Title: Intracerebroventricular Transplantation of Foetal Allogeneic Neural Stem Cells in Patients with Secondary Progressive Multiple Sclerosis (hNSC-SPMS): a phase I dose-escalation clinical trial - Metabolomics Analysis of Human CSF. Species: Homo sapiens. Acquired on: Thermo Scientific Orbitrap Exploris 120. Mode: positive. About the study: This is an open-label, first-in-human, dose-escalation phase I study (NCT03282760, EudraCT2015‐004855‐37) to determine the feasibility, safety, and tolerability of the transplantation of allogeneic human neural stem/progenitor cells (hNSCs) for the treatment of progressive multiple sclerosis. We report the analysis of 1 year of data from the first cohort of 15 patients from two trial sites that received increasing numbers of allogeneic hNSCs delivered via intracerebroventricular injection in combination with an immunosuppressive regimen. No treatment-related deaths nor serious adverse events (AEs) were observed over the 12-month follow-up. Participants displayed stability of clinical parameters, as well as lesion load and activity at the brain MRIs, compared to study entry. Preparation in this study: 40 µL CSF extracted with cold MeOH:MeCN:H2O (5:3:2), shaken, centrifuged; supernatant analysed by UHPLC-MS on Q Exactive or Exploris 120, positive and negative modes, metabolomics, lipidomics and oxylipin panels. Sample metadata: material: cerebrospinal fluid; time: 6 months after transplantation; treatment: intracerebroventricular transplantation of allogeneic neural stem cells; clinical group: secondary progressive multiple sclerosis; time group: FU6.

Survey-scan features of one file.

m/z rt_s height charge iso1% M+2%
211.1441 112 1.7e6 1 10 -
356.2280 112 1.2e6 - - -
171.0992 113 2.6e6 1 8 -
403.2328 113 4.2e6 1 23 3
111.0204 113 2.3e6 - - -
194.1151 113 4.7e7 1 10 -
172.1332 113 3.7e7 1 10 -
155.1067 113 3.6e6 1 8 -
173.1172 113 2.6e6 1 10 -
109.1014 113 1.7e6 1 10 -
239.0890 113 1.1e6 - - -
74.0964 114 1.7e6 - - -
113.9639 114 1.2e6 - - -
98.5122 114 5.1e6 - - -
273.1673 114 4.6e6 1 14 -
251.1853 114 1.3e6 1 12 -
154.9902 114 1.2e6 1 5 -
208.1308 114 1.3e6 - - -
283.1152 115 1.6e6 - - -
274.1050 115 2.4e6 - - -
252.1231 115 1.5e6 - - -
384.0826 115 1.2e6 - - -
167.0554 116 6.8e6 1 4 7
149.0449 116 5.5e6 1 4 6
190.0714 116 3.8e6 1 5 7
182.9851 116 2.4e6 1 5 10
141.9587 116 1.1e6 - - -
208.1308 117 4.0e6 1 12 -
89.5069 117 3.1e6 - - -
186.1488 117 2.1e6 1 10 -
331.2092 117 2.3e6 1 15 -
110.0202 117 7.3e6 - - -
185.1148 117 7.1e6 1 8 -
163.1329 117 1.2e6 1 8 -
220.1308 118 2.5e6 - - -
257.1360 118 1.8e6 1 13 -
239.0890 118 1.2e6 1 7 -
212.1645 118 1.0e6 - - -
229.1410 118 2.4e6 1 9 -
279.2043 118 1.3e6 - - -
114.0735 119 1.0e7 1 5 4
264.1571 119 1.1e6 - - -
233.0784 119 1.5e7 1 12 -
274.2741 119 3.8e6 1 16 -
149.0597 119 1.4e6 - - -
144.9822 119 7.3e6 1 5 49
216.1958 119 2.3e6 1 13 -
238.1777 120 1.2e6 - - -
222.1465 120 1.1e7 1 12 -
200.1645 120 5.7e6 1 13 -
405.2848 120 9.7e5 1 22 -
226.1802 120 3.4e6 - - -
244.1908 120 3.1e6 1 16 -
266.1727 120 2.0e6 - - -
427.2667 121 5.0e6 1 23 3
234.1465 121 1.9e6 - - -
178.0993 121 4.0e6 - - -
425.2148 121 1.5e6 - - -
180.0963 121 1.3e6 - - -
315.1779 121 2.8e6 1 15 -
213.1097 123 4.2e6 1 10 -
236.1621 123 7.2e6 1 13 -
214.1801 123 5.3e6 1 12 -
227.1642 123 1.1e6 - - -
295.2268 124 1.8e6 1 19 -
144.1384 124 1.4e6 - - -
248.1621 124 1.0e6 - - -
299.1101 124 7.6e6 1 13 -
353.2299 124 5.1e6 1 19 -
331.2480 124 4.3e6 1 20 2
235.1305 124 9.2e5 1 10 -
427.2667 124 5.4e6 1 23 3
405.2848 124 9.6e5 - - -
339.0543 125 9.4e5 - - -
781.1883 126 1.0e6 1 68 49
261.1097 126 1.9e7 1 14 1
163.0754 126 1.2e6 1 8 -
250.1777 127 2.3e7 1 14 1
228.1957 127 2.6e7 1 14 -
275.0655 127 1.3e6 1 15 -
211.1693 127 9.4e5 1 12 -
213.1461 127 4.5e6 1 9 -
285.1672 127 1.1e6 - - -
223.0636 127 7.3e7 1 2 10
224.0635 127 1.2e7 1 6 6
226.9514 127 1.1e7 1 3 -
90.9768 127 9.8e6 - - -
182.9851 127 5.1e6 1 5 8
262.1778 127 4.9e6 1 15 -
158.9641 127 4.4e6 1 11 -
240.1958 127 1.9e6 1 15 -
141.9586 127 1.7e6 - - -
362.9264 127 1.6e6 1 5 -
216.9228 127 1.5e6 - - -
248.0589 127 1.4e6 1 6 9
430.9139 127 1.3e6 - - -
294.9389 127 1.2e6 - - -
135.0030 127 1.2e6 - - -
445.1202 127 1.0e6 1 30 22
264.0902 128 1.2e6 - - -
